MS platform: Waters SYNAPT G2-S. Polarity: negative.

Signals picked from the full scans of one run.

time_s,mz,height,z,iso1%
424,455.237,4.3e2,-,-
424,375.064,3.7e2,-,-
424,258.916,3.5e2,-,-
424,209.081,2.9e2,-,-
424,837.532,2.6e2,-,-
424,369.048,2.4e2,-,-
425,861.554,5.2e2,-,-
425,235.100,4.0e2,-,-
425,225.112,3.5e2,-,-
426,238.931,4.8e2,-,-
426,797.532,4.6e2,-,-
426,207.103,2.5e2,-,-
426,388.911,2.4e2,-,-
427,509.217,4.9e2,-,-
427,374.905,3.1e2,-,-
427,245.042,2.9e2,-,-
427,284.931,2.5e2,-,-
427,842.670,2.2e2,-,-
429,309.100,4.6e2,-,-
429,218.982,2.9e2,-,-
429,722.832,2.6e2,-,-
429,292.987,2.4e2,-,-
430,263.877,5.4e2,-,-
430,183.970,2.7e2,-,-
430,178.949,2.5e2,-,-
430,240.929,2.3e2,-,-
431,953.520,3.4e2,-,-
431,241.107,3.4e2,-,-
431,256.908,3.3e2,-,-
431,430.838,3.2e2,-,-
431,534.875,3.0e2,-,-
431,589.898,2.7e2,-,-
431,162.968,2.2e2,-,-
432,249.963,4.8e2,-,-
432,366.930,4.3e2,-,-
432,290.948,4.1e2,-,-
432,209.118,3.0e2,-,-
432,398.863,2.5e2,-,-
433,269.045,6.9e2,-,-
433,542.278,6.0e2,-,-
433,586.856,3.7e2,-,-
433,341.111,3.6e2,-,-
433,304.613,2.5e2,-,-
433,441.224,2.5e2,-,-
433,528.860,2.3e2,-,-
433,173.118,2.3e2,-,-
434,787.535,4.4e2,-,-
434,209.079,4.0e2,-,-
434,453.924,2.9e2,-,-
434,618.220,2.6e2,-,-
434,283.153,2.5e2,-,-
434,484.276,2.5e2,-,-
434,332.882,2.2e2,-,-
434,235.098,2.1e2,-,-
435,836.544,7.6e2,-,-
435,273.077,6.7e2,-,-
435,195.100,3.5e2,-,-
435,858.518,2.9e2,-,-
435,322.893,2.7e2,-,-
435,955.536,2.5e2,-,-
435,114.989,2.2e2,-,-
436,118.966,2.6e2,-,-
436,301.070,2.4e2,-,-
437,329.066,5.9e2,-,-
437,352.917,2.5e2,-,-
437,860.533,2.4e2,-,-
437,744.559,2.3e2,-,-
437,782.514,2.3e2,-,-
437,602.863,2.1e2,-,-
438,660.860,2.8e2,-,-
438,564.258,2.5e2,-,-
438,385.939,2.4e2,-,-
438,589.261,2.2e2,-,-
439,496.273,1.5e3,1,31
441,906.211,1.2e3,-,-
441,520.268,1.2e3,-,-
441,610.301,1.1e3,-,-
441,558.247,1.1e3,-,-
441,764.219,1.1e3,1,34
441,583.264,1.0e3,-,-
441,624.234,6.3e2,-,-
441,692.222,6.2e2,-,-
441,499.349,5.5e2,-,-
441,859.683,2.6e2,-,-
441,225.113,2.6e2,-,-
441,363.181,2.6e2,-,-
441,428.900,2.5e2,-,-
441,747.490,2.4e2,-,-
441,282.252,2.3e2,-,-
442,904.559,1.2e3,-,-
442,856.505,6.0e2,-,-
443,618.227,2.1e2,-,-
444,185.119,3.1e2,-,-
444,223.134,3.0e2,-,-
444,540.364,3.0e2,-,-
444,181.976,2.7e2,-,-
445,221.118,3.3e2,-,-
445,724.870,2.1e2,-,-
445,388.912,2.1e2,-,-
446,279.124,5.2e2,-,-
446,837.544,4.5e2,-,-
446,888.547,3.5e2,-,-
446,311.103,2.9e2,-,-
446,889.575,2.7e2,-,-
446,654.843,2.6e2,-,-
446,213.013,2.5e2,-,-
446,544.261,2.1e2,-,-
447,831.666,3.4e2,1,49
447,292.891,3.4e2,-,-
447,113.989,2.8e2,-,-
447,292.985,2.3e2,-,-
447,758.606,2.1e2,-,-
448,568.268,7.4e2,-,-
448,341.114,6.9e2,-,-
448,417.212,4.5e2,-,-
448,968.489,2.6e2,-,-
448,243.947,2.5e2,-,-
448,520.265,2.5e2,-,-
448,534.841,2.2e2,-,-
448,728.845,2.1e2,-,-
449,311.168,2.7e2,-,-
449,650.865,2.7e2,-,-
449,547.284,2.3e2,-,-
449,603.278,2.1e2,-,-
450,744.259,9.6e2,-,-
450,480.277,9.5e2,-,-
450,676.273,8.7e2,-,-
450,837.532,3.0e2,-,-
450,466.854,2.6e2,-,-
450,873.723,2.5e2,-,-
452,255.232,7.2e2,-,-
452,285.126,6.8e2,-,-
452,500.294,5.0e2,-,-
452,901.498,3.0e2,-,-
452,857.672,3.0e2,-,-
452,553.313,2.1e2,-,-
453,988.540,1.3e3,1,44
453,653.590,4.1e2,-,-
453,450.878,4.0e2,-,-
453,830.677,3.7e2,-,-
453,294.602,3.2e2,-,-
453,227.128,2.5e2,-,-
453,317.132,2.3e2,-,-
453,284.269,2.1e2,-,-
454,614.268,4.2e2,-,-
454,317.637,2.5e2,-,-
454,206.898,2.5e2,-,-
454,398.900,2.1e2,-,-
454,682.247,2.1e2,-,-
454,846.684,2.0e2,-,-
455,752.196,3.9e2,-,-
455,263.128,3.5e2,-,-
455,269.044,3.2e2,-,-
455,114.989,2.6e2,-,-
455,566.346,2.5e2,-,-
455,512.266,2.3e2,-,-
456,397.219,8.3e2,-,-
456,876.493,3.1e2,-,-
456,730.462,2.2e2,-,-
457,494.257,4.7e2,-,-
457,900.498,3.5e2,-,-
457,434.916,3.4e2,-,-
457,924.492,3.1e2,1,65
457,864.518,2.2e2,-,-
458,652.586,8.1e2,-,-
458,312.135,4.4e2,-,-
458,697.353,2.2e2,-,-
458,788.532,2.2e2,-,-
459,606.227,9.1e2,-,-
459,341.004,8.4e2,-,-
459,956.543,6.2e2,-,-
459,298.620,3.4e2,-,-
459,237.113,2.1e2,-,-
460,538.240,1.2e3,-,-
460,548.254,1.1e3,-,-
460,804.236,1.1e3,-,-
460,549.276,8.6e2,-,-
460,604.217,7.1e2,-,-
460,169.087,7.0e2,-,-
460,431.228,6.4e2,-,-
460,812.533,6.2e2,-,-
460,535.219,4.3e2,-,-
460,505.273,4.1e2,-,-
460,910.541,4.0e2,-,-
460,301.073,4.0e2,-,-
460,521.259,3.4e2,-,-
460,453.209,3.3e2,-,-
461,312.126,4.3e2,-,-
461,237.075,4.2e2,-,-
461,372.310,2.8e2,-,-
463,817.659,2.9e2,-,-
463,377.196,2.9e2,-,-
463,592.224,2.7e2,-,-
463,208.961,2.0e2,-,-
464,853.520,6.5e2,-,-
464,669.201,5.6e2,-,-
464,674.208,5.2e2,-,-
464,553.208,4.4e2,-,-
464,747.514,3.8e2,-,-
464,547.283,3.5e2,-,-
